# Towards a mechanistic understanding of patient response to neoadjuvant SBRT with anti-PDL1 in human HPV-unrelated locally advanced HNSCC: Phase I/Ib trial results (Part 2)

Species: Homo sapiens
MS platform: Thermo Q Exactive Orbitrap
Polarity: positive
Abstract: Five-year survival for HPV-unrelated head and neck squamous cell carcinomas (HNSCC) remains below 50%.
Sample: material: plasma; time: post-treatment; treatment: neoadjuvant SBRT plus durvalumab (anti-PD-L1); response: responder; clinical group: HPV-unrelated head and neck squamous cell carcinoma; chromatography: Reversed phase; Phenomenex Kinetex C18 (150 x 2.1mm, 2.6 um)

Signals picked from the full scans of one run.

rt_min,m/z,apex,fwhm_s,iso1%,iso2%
3.98,69.495,9.1e4,4,-,-
3.98,228.986,7.8e4,2,-,-
3.98,187.007,6.8e4,4,-,-
3.99,320.884,4.2e5,9,-,-
3.99,299.912,3.6e5,9,-,-
3.99,153.998,3.4e5,9,-,-
3.99,145.985,3.1e5,13,-,-
3.99,133.530,3.0e5,3,-,-
3.99,142.991,3.0e5,15,-,-
3.99,161.494,2.8e5,3,-,-
3.99,201.991,2.6e5,7,-,-
3.99,126.955,2.5e5,16,-,-
3.99,196.993,2.4e5,6,-,-
3.99,140.962,2.4e5,8,-,-
3.99,125.972,2.3e5,11,-,-
3.99,316.891,2.3e5,3,-,-
3.99,113.518,2.0e5,7,-,-
3.99,247.943,1.7e5,8,-,-
3.99,327.918,1.6e5,8,-,-
3.99,89.002,1.5e5,3,-,-
3.99,188.512,1.4e5,8,-,-
3.99,151.996,1.3e5,5,-,-
3.99,334.911,1.1e5,10,-,-
3.99,300.920,9.8e4,4,-,-
3.99,307.889,9.5e4,7,-,-
3.99,112.522,9.5e4,7,-,-
3.99,333.913,9.5e4,13,-,-
3.99,524.370,9.4e4,3,-,-
3.99,119.090,9.1e4,2,-,-
3.99,404.816,8.6e4,4,-,-
3.99,129.934,8.1e4,9,-,-
3.99,151.980,7.9e4,5,-,-
3.99,149.001,7.0e4,2,-,-
3.99,224.996,6.6e4,2,-,-
3.99,144.043,6.0e4,2,-,-
3.99,135.992,3.3e5,16,-,-
3.99,147.970,2.8e5,5,-,-
3.99,166.004,2.5e5,16,-,-
3.99,193.989,1.8e5,8,-,-
3.99,132.102,9.3e4,11,-,-
3.99,122.964,9.0e4,3,-,-
3.99,191.962,8.3e4,7,-,-
4.00,125.529,3.9e5,8,-,-
4.00,72.937,3.7e5,1,-,-
4.00,234.956,2.4e5,13,-,-
4.00,103.955,1.8e5,14,-,-
4.00,313.853,1.6e5,9,-,-
4.00,332.911,1.5e5,5,-,-
4.00,183.982,1.4e5,4,-,-
4.00,145.954,1.3e5,13,-,-
4.00,73.532,1.2e5,5,-,-
4.00,108.961,1.1e5,8,-,-
4.00,138.495,1.0e5,8,-,-
4.00,203.994,6.7e4,3,-,-
4.00,127.967,3.5e5,20,-,-
4.00,125.964,2.1e5,11,-,-
4.00,276.896,1.7e5,16,-,-
4.00,129.951,1.2e5,7,-,-
4.00,289.889,1.2e5,7,-,-
4.00,326.937,1.1e5,16,-,-
4.00,161.995,1.0e5,8,-,-
4.00,275.938,9.6e4,8,-,-
4.01,184.485,9.7e4,4,-,-
4.01,114.961,8.2e4,5,-,-
4.01,112.987,7.8e4,7,-,-
4.01,266.122,6.9e4,2,-,-
4.01,194.117,6.2e4,5,-,-
4.01,155.974,1.9e5,21,-,-
4.01,169.002,1.7e5,8,-,-
4.01,296.860,1.4e5,6,-,-
4.01,267.901,1.2e5,7,-,-
4.01,165.994,9.8e4,19,-,-
4.01,105.016,9.3e4,3,-,-
4.01,100.932,8.0e4,4,-,-
4.01,186.930,7.6e4,4,-,-
4.02,170.985,1.5e5,4,-,-
4.02,159.962,7.4e4,19,-,-
4.02,96.011,7.3e4,8,-,-
4.02,194.004,7.3e4,4,-,-
4.02,252.936,6.3e4,2,-,-
4.02,127.972,1.7e5,9,-,-
4.02,156.976,1.1e5,3,-,-
4.02,89.011,7.7e4,3,-,-
4.02,124.978,7.7e4,7,-,-
4.02,108.523,7.6e4,9,-,-
4.02,240.987,5.3e4,2,-,-
4.03,304.891,4.4e5,8,-,-
4.03,197.013,1.2e5,10,-,-
4.03,145.981,1.2e5,4,-,-
4.03,113.007,1.1e5,9,-,-
4.03,317.889,1.1e5,7,-,-
4.03,191.993,1.1e5,4,-,-
4.03,125.038,9.9e4,9,-,-
4.03,221.994,9.0e4,3,-,-
4.03,240.039,8.9e4,5,-,-
4.03,250.075,8.0e4,6,-,-
4.03,69.495,6.8e4,3,-,-
4.03,227.015,6.8e4,5,-,-
4.03,108.015,6.7e4,3,-,-
4.03,202.016,5.6e4,4,-,-
4.03,208.028,5.1e4,13,-,-
4.03,138.480,2.5e5,8,-,-
4.03,109.989,1.2e5,7,-,-
4.03,325.860,1.1e5,11,-,-
4.03,247.467,6.8e4,4,-,-
4.03,211.004,6.2e4,4,-,-
4.03,278.896,4.6e4,4,-,-
4.04,197.992,2.8e5,19,-,-
4.04,284.833,1.0e5,3,-,-
4.04,151.097,5.9e4,6,-,-
4.04,193.504,2.0e5,7,-,-
4.04,189.980,1.3e5,8,-,-
4.04,202.509,1.2e5,14,-,-
4.04,228.986,8.1e4,7,-,-
4.04,134.928,6.7e4,3,-,-
4.04,191.996,6.3e4,3,-,-
4.04,138.980,5.7e4,4,-,-
4.05,204.024,1.6e5,14,-,-
4.05,251.928,7.3e4,6,-,-
4.05,121.023,6.6e4,4,-,-
4.05,193.006,5.8e4,4,-,-
4.05,241.998,5.6e4,15,-,-
4.05,109.969,4.8e4,6,-,-
4.06,167.991,8.7e4,3,-,-
4.06,219.951,5.9e4,5,-,-
4.06,336.909,5.6e4,3,-,-
4.06,149.001,4.2e4,2,-,-
4.06,127.073,4.0e4,4,-,-
4.06,84.057,3.3e5,2,-,-
4.06,96.961,3.1e5,2,-,-
4.06,200.991,2.1e5,15,-,-
4.06,295.896,1.4e5,7,-,-
4.06,235.973,1.0e5,11,-,-
4.06,184.961,1.0e5,21,-,-
4.06,243.038,7.0e4,9,-,-
4.06,258.886,6.7e4,16,-,-
4.06,150.988,5.5e4,3,-,-
4.06,170.977,4.2e4,5,-,-
4.07,252.070,4.5e5,14,-,-
4.07,189.997,1.6e5,18,-,-
4.07,266.123,6.0e4,4,-,-
4.07,128.971,5.0e4,12,-,-
4.07,124.041,5.0e4,7,-,-
4.08,164.006,6.1e4,17,-,-
4.08,105.963,4.9e4,6,-,-
4.09,224.076,3.1e5,13,-,-
4.09,113.518,9.8e4,4,-,-
4.09,144.043,7.1e4,20,-,-
4.09,192.990,1.4e5,12,-,-
4.09,101.011,6.6e4,5,-,-
4.09,170.469,5.7e4,4,-,-
4.09,88.503,5.0e4,6,-,-
4.10,217.998,1.1e5,14,-,-
4.10,297.861,7.3e4,14,-,-
4.10,117.934,6.4e4,11,-,-
4.10,92.006,5.4e4,2,-,-
4.10,354.285,5.4e4,2,-,-
4.10,156.976,5.2e4,2,-,-
4.10,102.536,1.3e5,8,-,-
4.12,210.024,4.3e5,16,-,-
4.12,214.003,1.3e5,20,-,-
4.12,172.996,7.2e4,10,-,-
4.12,176.927,6.5e4,11,-,-
4.12,112.987,6.3e4,2,-,-
4.12,252.936,5.6e4,5,-,-
4.12,280.932,5.6e4,4,-,-
4.12,191.978,4.8e4,4,-,-
4.12,217.985,4.7e4,5,-,-
4.12,223.080,3.8e4,3,-,-
4.12,69.070,4.6e4,3,-,-
4.12,240.987,4.3e4,3,-,-
4.12,84.066,4.1e4,1,-,-
4.13,96.961,2.6e5,8,-,-
4.13,113.518,1.1e5,2,-,-
4.13,247.468,5.9e4,2,-,-
4.13,219.019,5.4e4,3,-,-
4.13,242.022,5.2e4,2,-,-
4.13,121.023,4.7e4,2,-,-
4.13,222.080,3.9e4,5,-,-
4.13,205.045,1.2e5,14,-,-
4.13,191.996,5.8e4,9,-,-
4.13,167.991,5.6e4,2,-,-
4.14,347.012,6.9e4,10,-,-
4.14,181.993,5.5e4,6,-,-
4.14,112.987,4.2e4,1,-,-
4.14,238.462,4.2e4,2,-,-
4.14,223.015,3.4e4,3,-,-
4.14,68.993,2.8e5,4,-,-
4.14,217.954,1.5e5,15,-,-
4.14,105.091,1.2e5,34,-,-
4.14,149.966,9.5e4,5,-,-
4.14,183.982,3.4e4,3,-,-
4.15,189.959,3.5e5,13,-,-
4.15,156.966,2.5e5,18,-,-
4.15,161.003,2.1e5,17,-,-
4.15,188.998,1.6e5,16,-,-
4.15,162.002,1.6e5,19,-,-
4.15,191.956,1.1e5,12,-,-
4.15,303.883,1.0e5,8,-,-
4.15,236.938,1.0e5,12,-,-
4.15,121.971,9.3e4,11,-,-
4.15,204.967,9.0e4,21,-,-
4.15,120.025,8.3e4,4,-,-
4.15,322.883,6.6e4,9,-,-
4.15,203.994,6.5e4,3,-,-
4.15,285.867,6.2e4,5,-,-
4.15,202.973,5.8e4,9,-,-
4.15,229.011,5.0e4,5,-,-
4.15,138.980,4.6e4,5,-,-
4.15,536.165,4.0e4,12,-,-
4.15,147.005,2.1e5,31,-,-
4.15,185.115,1.9e5,18,-,-
4.15,163.998,1.2e5,18,-,-
4.15,127.073,4.3e4,4,-,-
4.15,199.001,4.2e4,2,-,-
4.15,212.021,4.2e4,6,-,-
4.15,332.977,4.0e4,2,-,-
4.15,191.962,3.9e4,6,-,-
4.15,298.859,3.9e4,1,-,-
4.16,180.964,5.6e4,16,-,-
4.16,126.103,4.1e4,2,-,-
4.17,113.518,6.5e4,9,-,-
4.17,190.050,4.5e4,19,-,-
4.17,215.009,3.4e4,2,-,-
4.18,84.057,1.8e5,7,-,-
4.18,191.978,4.1e4,5,-,-
4.18,183.032,3.5e4,3,-,-
4.18,305.017,2.5e4,3,-,-
4.18,184.946,4.5e4,2,-,-
4.18,184.026,3.1e4,6,-,-
4.19,209.003,4.8e4,9,-,-
4.19,124.977,3.3e4,2,-,-
4.20,230.982,8.2e4,16,-,-
4.20,113.007,4.9e4,5,-,-
4.20,118.065,3.4e4,4,-,-
4.20,156.981,5.6e4,14,-,-
4.20,101.011,4.3e4,7,-,-
4.20,289.980,3.4e4,29,-,-
4.20,280.932,3.0e4,4,-,-
4.21,168.016,4.2e4,3,-,-
4.21,285.867,4.1e4,8,-,-
4.21,229.011,3.7e4,7,-,-
4.21,172.992,3.5e4,3,-,-
4.21,136.022,3.2e4,30,-,-
4.21,202.029,3.0e4,3,-,-
4.22,202.011,2.8e4,2,-,-
4.23,252.937,4.0e4,5,-,-
4.23,322.949,4.0e4,12,-,-
4.23,279.895,3.0e4,12,-,-
4.23,278.897,3.4e4,10,-,-
4.23,205.009,3.3e4,6,-,-
4.24,243.986,3.8e4,16,-,-
4.24,235.169,2.9e4,2,-,-
4.24,112.988,2.8e4,4,-,-
4.24,236.956,6.7e4,25,-,-
4.24,96.515,4.2e4,19,-,-
4.24,212.003,4.0e4,35,-,-
4.24,159.006,3.4e4,23,-,-
4.24,193.006,3.3e4,2,-,-
4.24,124.978,3.0e4,1,-,-
4.25,101.011,3.6e4,2,-,-
4.26,129.959,3.3e4,3,-,-
4.26,101.017,3.0e4,5,-,-
4.27,199.001,4.1e4,4,-,-
4.27,184.485,3.3e4,2,-,-
4.27,90.008,8.4e4,4,-,-
4.27,238.927,3.6e4,6,-,-
4.27,135.084,2.9e4,2,-,-
4.27,206.988,2.6e4,3,-,-
4.28,631.803,6.9e4,30,-,-
4.28,81.053,3.1e4,3,-,-
4.28,124.040,2.8e4,7,-,-
4.29,332.977,4.7e4,20,-,-
4.30,337.014,2.5e4,2,-,-
4.31,125.096,3.4e4,8,-,-
4.31,116.107,2.9e4,4,-,-
4.31,99.092,2.5e4,2,-,-
4.31,91.008,3.5e4,2,-,-
4.32,124.978,2.8e4,12,-,-
4.32,96.044,3.0e4,7,-,-
4.32,217.959,3.0e4,4,-,-
4.32,205.009,2.8e4,3,-,-
4.32,235.169,2.3e4,4,-,-
4.33,112.520,1.7e5,9,-,-
4.33,191.001,2.9e4,6,-,-
4.34,199.169,3.3e4,8,-,-
4.34,152.071,2.5e4,5,-,-
4.34,101.012,3.5e4,4,-,-
4.34,172.018,2.4e4,3,-,-
4.34,148.097,2.4e4,5,-,-
4.35,229.011,2.8e4,4,-,-
4.35,133.530,5.0e4,6,-,-
4.36,101.011,3.9e4,1,-,-
4.36,240.987,2.3e4,2,-,-
4.37,207.985,3.1e4,8,-,-
4.37,116.082,2.8e4,3,-,-
4.37,187.960,2.7e4,2,-,-
4.37,97.040,2.2e4,3,-,-
4.38,129.054,3.1e4,12,-,-
4.38,101.011,3.1e4,5,-,-
4.38,148.932,2.7e4,5,-,-
4.38,166.980,2.3e4,3,-,-
4.38,193.977,2.2e4,2,-,-
4.38,125.038,2.3e4,2,-,-
4.38,135.117,2.2e4,6,-,-
4.38,193.930,2.1e4,4,-,-
4.40,278.897,3.0e4,8,-,-
4.40,170.977,2.6e4,4,-,-
4.40,97.065,2.5e4,3,-,-
4.40,322.949,2.3e4,4,-,-
4.41,138.980,3.3e4,33,-,-
4.41,113.107,2.9e4,3,-,-
4.41,138.991,2.7e4,3,-,-
4.41,117.102,2.2e4,2,-,-
4.41,101.096,2.1e4,2,-,-
4.41,351.013,2.0e4,3,-,-
4.42,124.039,2.8e4,3,-,-
4.44,88.023,2.8e4,3,-,-
4.44,217.959,2.7e4,8,-,-
4.45,110.522,2.5e5,2,-,-
4.45,191.001,2.7e4,5,-,-
4.45,171.138,2.5e4,7,-,-
4.45,193.999,2.4e4,4,-,-
4.45,101.011,3.4e4,6,-,-
4.45,290.978,2.6e4,10,-,-
4.45,190.967,2.2e4,10,-,-
4.46,118.028,2.8e4,2,-,-
4.46,142.097,2.5e4,10,-,-
4.46,289.889,2.4e4,5,-,-
4.46,344.014,2.0e4,3,-,-
4.48,110.522,1.8e5,3,-,-
4.48,241.216,2.2e4,4,-,-
4.48,240.987,2.0e4,4,-,-
4.48,129.102,2.2e4,7,-,-
4.49,101.011,3.9e4,5,-,-
4.49,116.082,2.8e4,14,-,-
4.49,173.956,2.7e4,12,-,-
4.49,102.508,2.6e4,12,-,-
4.49,179.991,2.6e4,5,-,-
4.49,112.076,2.1e4,4,-,-
4.50,99.092,2.9e4,9,-,-
4.50,113.107,2.9e4,4,-,-
4.51,132.066,3.0e4,4,-,-
4.51,129.055,2.9e4,9,-,-
4.51,181.122,2.6e4,10,-,-
4.51,371.019,2.3e4,9,-,-
4.51,328.915,2.1e4,4,-,-
4.51,187.960,2.4e4,6,-,-
4.52,141.102,2.3e4,4,-,-
4.52,83.038,2.1e4,3,-,-
4.52,92.071,2.1e4,5,-,-
4.53,232.154,2.5e4,3,-,-
4.53,152.071,2.5e4,27,-,-
4.53,185.153,2.4e4,19,-,-
4.53,110.519,2.4e4,4,-,-
4.53,103.956,2.1e4,2,-,-
4.54,333.913,2.4e4,5,-,-
4.54,270.899,2.4e4,12,-,-
4.54,296.863,2.4e4,7,-,-
4.54,323.884,2.1e4,5,-,-
4.54,173.081,2.4e4,2,-,-
4.54,117.980,2.2e4,4,-,-
4.54,252.174,2.1e4,3,-,-
4.56,110.522,1.5e5,2,-,-
4.56,95.044,2.2e4,10,-,-
4.56,109.022,1.1e5,3,-,-
4.56,97.065,2.3e4,10,-,-
4.56,119.014,2.2e4,5,-,-
4.56,88.004,2.2e4,5,-,-
4.57,101.011,3.0e4,5,-,-
4.57,326.937,2.5e4,7,-,-
4.57,118.028,2.3e4,5,-,-
4.57,107.085,2.0e4,3,-,-
4.58,101.017,2.5e4,7,-,-
4.60,110.522,1.1e5,2,-,-
4.60,96.515,2.5e4,10,-,-
4.60,137.133,2.3e4,4,-,-
4.60,115.039,2.2e4,8,-,-
4.60,165.091,2.2e4,4,-,-
4.62,144.961,2.2e4,11,-,-
4.62,83.536,2.2e4,4,-,-
4.62,129.091,1.8e4,6,-,-
4.62,232.154,2.4e4,16,-,-
4.62,199.975,1.9e4,3,-,-
4.63,101.011,3.3e4,6,-,-
4.64,147.029,2.4e4,8,-,-
4.64,159.945,2.0e4,7,-,-
4.65,129.054,2.4e4,5,-,-
4.65,110.009,2.1e4,8,-,-
4.66,129.018,2.2e4,8,-,-
4.66,106.050,2.1e4,9,-,-
4.66,173.081,2.1e4,7,-,-
4.66,170.985,2.0e4,3,-,-
4.66,142.098,2.0e4,4,-,-
4.66,252.174,1.9e4,14,-,-
4.66,145.980,1.9e4,5,-,-
4.66,197.117,1.9e4,6,-,-
4.66,221.994,1.8e4,3,-,-
4.67,219.966,2.4e4,18,-,-
4.67,159.084,1.9e4,4,-,-
